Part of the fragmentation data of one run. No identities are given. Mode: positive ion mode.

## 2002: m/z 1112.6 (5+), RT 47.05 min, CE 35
 Peak m/z Intensity
===================
    758.6       256
    932.6       396
    951.6       607
    959.0       801
   1015.8       240
   1049.6       386
   1053.3       650
   1054.1       248
   1095.7       236
   1097.0       282
   1171.7       752
   1192.7       286
   1196.5       850
   1201.5       714
   1202.5       607
   1214.5       239
   1220.8       249
   1224.9      1000
   1225.7       533
   1249.8       279
   1251.1       323
   1253.2       615
   1253.8       235
   1277.2       238
   1281.8       598
   1289.1       277
   1321.7       275
   1325.5       281
   1326.2       253
   1334.2       377
   1334.8       273
   1338.3       287
   1343.8       497
   1437.7       502
   1438.7       288
   1439.4       423

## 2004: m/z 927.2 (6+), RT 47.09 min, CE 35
 Peak m/z Intensity
===================
    696.6       134
    714.6       166
    758.4       410
    762.1       189
    780.1       363
    836.6       171
    845.6       130
    854.1       301
    858.5       438
    882.1       244
    896.7       242
    900.2       454
    903.8       420
    904.8       141
    911.0       151
    957.5       227
    964.0       152
    968.5       576
    972.7       339
    991.1       184
    996.8       250
   1008.6       306
   1009.5       132
   1029.4       128
   1061.7       145
   1110.5       239
   1129.5       334
   1138.2       389
   1144.2       344
   1157.4       195
   1158.1       238
   1179.6       397
   1182.1       144
   1196.8       370
   1201.3      1000
   1297.0       211

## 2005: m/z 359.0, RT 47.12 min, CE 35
 Peak m/z Intensity
===================
    268.0        56
    269.0       148
    270.0       217
    271.1        97
    287.1        48
    299.1        58
    303.0        46
    313.3        52
    318.1        56
    323.0        44
    327.0       151
    331.1        66
    340.4       174
    341.1      1000
    342.2        76

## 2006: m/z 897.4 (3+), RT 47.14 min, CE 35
 Peak m/z Intensity
===================
    413.3       116
    526.4       149
    611.3        94
    620.4        68
    625.6        74
    660.9       158
    661.6        74
    719.7       169
    752.5        76
    777.3        79
    785.3       218
    862.3       100
    865.4       102
    870.5        90
    875.1       108
    876.4      1000
    879.3        82
    880.3        81
   1026.7        71
   1039.6        72
   1123.7       106
   1130.9        78
   1140.7       312
   1141.7       160
   1142.8        74
   1207.5        79
   1208.3       164
   1209.1       131
   1221.6        64
   1222.6        78
   1241.1        69
   1253.8       183
   1254.8       113
   1272.7       117
   1339.8        72
   1353.8        77

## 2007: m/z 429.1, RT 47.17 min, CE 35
 Peak m/z Intensity
===================
    319.0        50
    341.0      1000
    358.9        63
    410.5        47
    411.2        68

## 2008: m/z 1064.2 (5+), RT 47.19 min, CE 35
 Peak m/z Intensity
===================
    917.5        94
    936.9       119
    944.3       109
    958.6       113
    972.2        92
    974.9       119
   1007.9       354
   1015.6       266
   1017.7       101
   1021.2       128
   1023.7       139
   1024.4       256
   1027.5       120
   1032.3       234
   1034.2       321
   1037.8       155
   1043.5       146
   1045.8       249
   1046.5       398
   1120.6        94
   1129.6       232
   1158.0       715
   1166.7       116
   1174.8       138
   1179.7       864
   1197.0       305
   1201.3      1000
   1202.1       136
   1205.5       223
   1207.7       102
   1212.9       217
   1240.4        97
   1255.3       132
   1264.0       339
   1280.4       105
   1335.5       112

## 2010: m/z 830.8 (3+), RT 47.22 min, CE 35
 Peak m/z Intensity
===================
    397.1        62
    510.2        68
    516.3        85
    580.5        43
    581.4        92
    635.7        87
    644.3        66
    645.0        53
    700.9        67
    728.4        62
    769.8       117
    782.6       120
    799.4       171
    882.2       305
    955.8       809
    982.6        42
    991.3      1000
   1047.9       686
   1104.0       265
   1104.7       304
   1154.0       330
   1203.6        84
   1204.6        44
   1459.6        41

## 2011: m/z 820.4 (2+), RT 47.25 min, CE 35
 Peak m/z Intensity
===================
    246.3        45
    317.1        44
    362.1        93
    409.2       240
    475.3        63
    538.4       394
    639.8        89
    661.4        54
    679.2       112
    683.4        43
    701.5       718
    713.4       883
    763.3        83
    788.6        69
    801.6        70
    802.3        81
    921.6        54
    938.9        45
    939.6       416
    961.5       312
   1102.1       165
   1102.7       199
   1108.5       231
   1165.6      1000
   1231.7       243
   1278.7       306
   1394.1        45
   1394.7       161
   1465.7       137

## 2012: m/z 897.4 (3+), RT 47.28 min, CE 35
 Peak m/z Intensity
===================
    413.4       125
    520.3        80
    522.3        72
    526.4       106
    611.3        68
    612.0        92
    625.5        66
    660.8       161
    677.4        79
    752.6        79
    777.6        63
    785.4       142
    852.7        75
    861.9       158
    865.1       101
    867.5        75
    870.8       114
    875.5        94
    876.4      1000
    877.0       172
    878.6       189
    879.3       159
    880.3       147
   1026.3        87
   1123.6       101
   1140.7       234
   1141.9        91
   1207.6       117
   1208.4       197
   1209.2       100
   1236.9        63
   1253.6       161
   1254.8       122
   1272.7       133
   1273.8        78
   1437.8        67

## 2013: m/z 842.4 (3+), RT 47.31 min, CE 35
 Peak m/z Intensity
===================
    413.2       177
    526.4       241
    566.5       288
    623.0       180
    641.2       235
    672.4       212
    755.1       203
    765.6       227
    776.3      1000
    777.4       253
    786.6       163
    797.5       288
    798.4       570
    801.7       193
    810.7       401
    815.6       152
    818.8       260
    824.1       254
    825.2       225
    875.7       702
    889.5       165
    910.2       155
    972.0       181
   1000.6       163
   1007.4       219
   1008.2       214
   1064.7       185
   1065.5       166
   1067.6       175
   1125.3       164
   1131.6       223
   1170.3       170
   1182.3       188
   1196.6       258
   1281.5       172
   1282.7       155

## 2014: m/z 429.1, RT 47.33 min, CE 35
 Peak m/z Intensity
===================
    318.9        65
    341.1      1000
    358.2        61
    358.9        41
    410.3        42
    411.2        91

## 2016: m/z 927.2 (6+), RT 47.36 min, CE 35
 Peak m/z Intensity
===================
    379.9       219
    758.5       526
    762.3       209
    780.0       433
    780.6       194
    836.5       165
    845.7       208
    854.3       315
    858.5       513
    882.0       262
    882.8       252
    900.1       325
    904.1       548
    911.2       218
    912.6       208
    957.7       372
    964.1       233
    968.4       774
    972.8       421
    996.6       280
    999.4       169
   1001.1       358
   1008.8       333
   1033.7       208
   1061.9       213
   1090.1       239
   1110.4       294
   1129.8       291
   1138.4       505
   1144.3       596
   1157.8       780
   1179.5       533
   1182.3       176
   1196.8       462
   1201.3      1000
   1296.7       439

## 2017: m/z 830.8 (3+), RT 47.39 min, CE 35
 Peak m/z Intensity
===================
    397.2        41
    510.3        71
    516.4        88
    571.6        45
    580.6        55
    581.4        87
    635.6        83
    644.5        99
    698.9        40
    701.1        76
    728.5        81
    769.5        85
    782.3        63
    783.1        43
    799.5       146
    882.2       310
    955.8       798
    991.3      1000
   1047.8       774
   1090.5        47
   1104.0       283
   1104.7       364
   1154.0       330
   1203.5        75
   1204.7        45

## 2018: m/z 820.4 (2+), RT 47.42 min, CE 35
 Peak m/z Intensity
===================
    317.1        52
    362.1        95
    409.2       270
    475.2       127
    538.3       404
    539.4        53
    640.1       119
    679.5        98
    701.4       525
    702.5       107
    713.7      1000
    788.3        68
    789.0        82
    797.4        48
    803.0        77
    921.4        52
    939.5       407
    940.6       135
    961.0        48
    961.7       172
    962.8        74
   1102.3       332
   1103.4       142
   1108.6       155
   1109.6        50
   1165.6       886
   1166.6       318
   1231.5       250
   1232.5       159
   1278.7       172
   1279.8        79
   1376.6        48
   1394.5       138
   1395.6       120
   1465.6       137
   1466.6        82

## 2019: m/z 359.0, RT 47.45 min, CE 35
 Peak m/z Intensity
===================
    268.0        60
    269.0       101
    270.0       204
    271.0        80
    287.0        54
    313.0        53
    315.2        41
    323.0        67
    327.1       108
    340.3       178
    341.1      1000

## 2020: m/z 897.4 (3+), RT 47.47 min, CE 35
 Peak m/z Intensity
===================
    413.4       144
    526.4       144
    576.8       112
    620.9        70
    625.5        87
    660.6        80
    770.4        70
    785.4       201
    853.4        67
    856.4       118
    862.2       182
    866.2        68
    867.0        76
    870.4       122
    875.6       213
    876.4      1000
    877.1       220
    879.1       110
    880.1       153
    884.9       123
   1123.8        70
   1140.6       309
   1141.7       174
   1152.5        81
   1176.3       121
   1207.0        88
   1208.1       252
   1209.0       203
   1222.7        68
   1237.0        69
   1253.8       134
   1273.0        74
   1273.7        69
   1338.7        99
   1352.8       145
   1353.8       100

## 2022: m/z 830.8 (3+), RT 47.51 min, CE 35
 Peak m/z Intensity
===================
    284.1        41
    397.1        85
    436.4        43
    468.3        59
    482.4        40
    510.3       114
    516.3        92
    571.8        43
    580.6        55
    581.4       126
    635.7        86
    644.3       142
    701.0        95
    728.4        90
    769.5       114
    782.4        68
    783.1        59
    799.4       214
    812.3        48
    813.5        41
    882.2       313
    955.8      1000
    991.0       813
    991.7       491
   1047.8       819
   1104.6       675
   1153.7       269
   1154.4       182
   1203.6       107

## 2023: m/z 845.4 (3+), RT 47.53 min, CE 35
 Peak m/z Intensity
===================
    413.2       134
    526.4        91
    533.5       111
    582.9       125
    764.5       196
    769.1       140
    785.5       238
    796.6       123
    800.9       164
    801.8       424
    809.2        96
    810.2       291
    818.2       152
    819.1       218
    824.5      1000
    826.8       197
    834.1       210
    898.5       184
    899.6       102
    908.3       172
    965.5       170
    966.2       242
   1026.5       103
   1030.1       129
   1030.9       125
   1065.5       414
   1066.4       439
   1130.3        90
   1140.7       226
   1141.7       136
   1146.0       347
   1164.4       106
   1194.5       141
   1201.4       113
   1202.5       116
   1253.6        98

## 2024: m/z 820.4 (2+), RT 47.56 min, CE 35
 Peak m/z Intensity
===================
    246.2        46
    362.0       123
    409.3       199
    475.2        73
    538.3       381
    639.9        99
    661.3        41
    679.2       167
    701.4       662
    704.5        50
    713.4       992
    762.7        72
    773.9        45
    788.7        84
    801.7       102
    802.4       112
    803.2        78
    921.4        69
    939.4       387
    961.6       319
   1084.5        82
   1102.3       399
   1108.4       140
   1165.6      1000
   1213.5        51
   1231.5       243
   1278.7       302
   1394.5       161
   1465.1        96
   1465.7       130

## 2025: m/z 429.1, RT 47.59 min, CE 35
 Peak m/z Intensity
===================
    318.9        57
    341.1      1000
    358.8        65
    410.3        46
    411.1        74

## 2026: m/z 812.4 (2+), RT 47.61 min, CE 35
 Peak m/z Intensity
===================
    246.1        53
    317.0        61
    362.0       106
    409.3       332
    475.1       110
    532.2        90
    538.3       528
    546.1        57
    645.3        58
    663.3       291
    693.3        51
    701.4      1000
    705.3       331
    792.3        93
    793.5        52
    905.5        88
    923.4       726
    961.6       708
   1086.5       518
   1092.6       254
   1149.7       828
   1215.5       491
   1262.7       158
   1378.5       316
   1409.7        43
   1449.7       329

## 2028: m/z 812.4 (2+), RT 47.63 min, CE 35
 Peak m/z Intensity
===================
    246.1        50
    317.0        59
    362.2        71
    409.3       313
    475.2       101
    532.4        69
    538.4       529
    546.1        50
    645.2        47
    663.3       252
    683.2        45
    693.3        42
    701.4      1000
    705.4       348
    792.3       100
    793.4        55
    905.5        72
    923.5       758
    961.5       649
   1086.5       544
   1092.6       254
   1149.6       850
   1215.6       532
   1262.7       184
   1378.6       315
   1409.8        51
   1449.5       308

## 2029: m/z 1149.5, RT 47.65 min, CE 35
 Peak m/z Intensity
===================
    392.2        88
    409.3       293
    449.2        43
    454.0        50
    456.2        53
    521.2        41
    538.4        50
    560.2        47
    567.3        68
    591.3        60
    610.2        71
    612.2        42
    665.2        50
    681.3        47
    684.4       108
    696.2        65
    701.4        52
    723.4        88
    741.4        88
    754.3        47
    797.3        50
    814.4       108
    828.4        72
    844.3        44
    886.4        67
    904.3        44
    944.5        51
    961.5       147
    975.4        59
   1107.6        76
   1114.6       375
   1130.8        76
   1131.7       404
   1132.6      1000

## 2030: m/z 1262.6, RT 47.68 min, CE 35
 Peak m/z Intensity
===================
    392.4        63
    404.1       109
    409.3       263
    534.4       119
    538.3        97
    567.3        95
    591.4        64
    652.5        61
    680.2       150
    684.4        86
    701.3        58
    723.3       110
    741.1        89
    754.5        63
    775.7        60
    797.2        67
    808.9        68
    836.5       196
    925.3        87
    957.4       102
    961.5       154
    971.6        63
    999.6        86
   1017.4        69
   1067.9        62
   1070.6       121
   1088.6       148
   1092.8       136
   1106.1        64
   1149.7        74
   1202.5        77
   1218.4        73
   1227.3       155
   1228.2        61
   1244.6      1000
   1245.7       977

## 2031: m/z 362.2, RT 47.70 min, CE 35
 Peak m/z Intensity
===================
    120.0       113
    187.1        97
    215.0       382
    317.0      1000
    344.0        77

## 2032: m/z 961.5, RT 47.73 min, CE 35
 Peak m/z Intensity
===================
    293.1        89
    351.3       112
    379.2       162
    392.3       169
    409.3       784
    411.1        71
    424.3        70
    456.1       137
    492.9       105
    508.3       106
    521.2        80
    535.3        91
    538.4        96
    539.3       103
    553.3       201
    671.4       218
    684.5       376
    688.2       111
    701.4       218
    716.4        79
    787.6        79
    870.0        81
    897.1        96
    899.4       119
    901.7        94
    904.0        93
    917.5       100
    925.0       157
    926.5       448
    927.7       150
    931.1        80
    932.0        88
    934.6       133
    942.7       195
    943.7       993
    944.7      1000

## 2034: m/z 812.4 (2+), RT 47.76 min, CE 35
 Peak m/z Intensity
===================
    246.3        68
    317.0        60
    362.2        82
    409.2       311
    475.2       107
    532.3        99
    538.4       548
    546.2        65
    645.3        50
    663.3       282
    683.4        48
    693.2        56
    701.5      1000
    705.5       340
    792.4        84
    793.4        43
    895.4        41
    905.4        68
    923.4       692
    961.6       662
   1068.5        51
   1086.5       480
   1092.6       256
   1149.6       885
   1215.5       460
   1262.7       180
   1378.5       331
   1449.0        48
   1449.7       292

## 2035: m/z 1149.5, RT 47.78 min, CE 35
 Peak m/z Intensity
===================
    409.3       391
    418.5        47
    448.9        48
    454.0        87
    456.4        46
    458.1        51
    462.1        54
    521.2        55
    536.4        46
    560.3        50
    567.2       112
    584.2        48
    610.3        75
    665.2        95
    666.1        47
    684.5        71
    701.5        67
    741.7        59
    814.5       110
    859.4        49
    886.5       120
    904.5        67
    930.3        52
    957.4        48
    961.5        95
    975.5        58
   1035.4        46
   1092.6        52
   1103.4        51
   1105.7        52
   1107.5        59
   1114.5       492
   1119.0        46
   1130.7       123
   1131.6       422
   1132.6      1000

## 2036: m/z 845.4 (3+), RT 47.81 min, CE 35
 Peak m/z Intensity
===================
    413.2       325
    526.3       247
    570.9       205
    583.0       246
    627.6       184
    677.1       233
    764.2       163
    769.4       203
    770.2       220
    785.5       531
    797.0       178
    801.3       304
    809.9       434
    818.4       257
    819.0       190
    819.6       153
    824.3      1000
    825.0       445
    826.8       440
    827.8       258
    834.1       464
    875.6       173
    898.4       323
    908.2       323
    965.7       404
   1030.4       512
   1065.4       651
   1066.1       641
   1066.8       191
   1140.7       443
   1145.9       606
   1146.8       171
   1152.9       199
   1194.5       314
   1253.7       228
   1281.5       159

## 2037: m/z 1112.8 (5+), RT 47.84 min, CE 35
 Peak m/z Intensity
===================
    758.5       183
    779.5       173
    836.8       260
    932.6       288
    951.3       289
    953.0       164
    958.7       367
    959.5       435
   1045.6       299
   1052.9       359
   1053.7       406
   1167.2       187
   1171.2       400
   1171.9       327
   1175.6       162
   1192.4       239
   1196.5       637
   1201.2       234
   1202.0       411
   1202.9       172
   1220.9       559
   1224.7       343
   1225.3      1000
   1249.3       171
   1251.2       169
   1253.4       734
   1281.8       351
   1289.2       191
   1296.8       173
   1332.1       169
   1333.3       186
   1334.5       261
   1343.3       170
   1344.2       361
   1437.7       381
   1439.0       249

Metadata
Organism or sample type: Homo sapiens
Acquired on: Thermo LTQ XL
Preparation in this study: Sweat pooled, frozen, lyophilized; SDS-PAGE in 2 gels (175 ug peptides or 2 ug protein), slices excised, in-gel digested, reversed-phase nanoLC-MS/MS (Easy-Spray PepMap) on LTQ XL.
Method: gel loaded with 2ug_Protein
Fraction: gel slice C
Material: sweat
Treatment: exercise on treadmill
Title: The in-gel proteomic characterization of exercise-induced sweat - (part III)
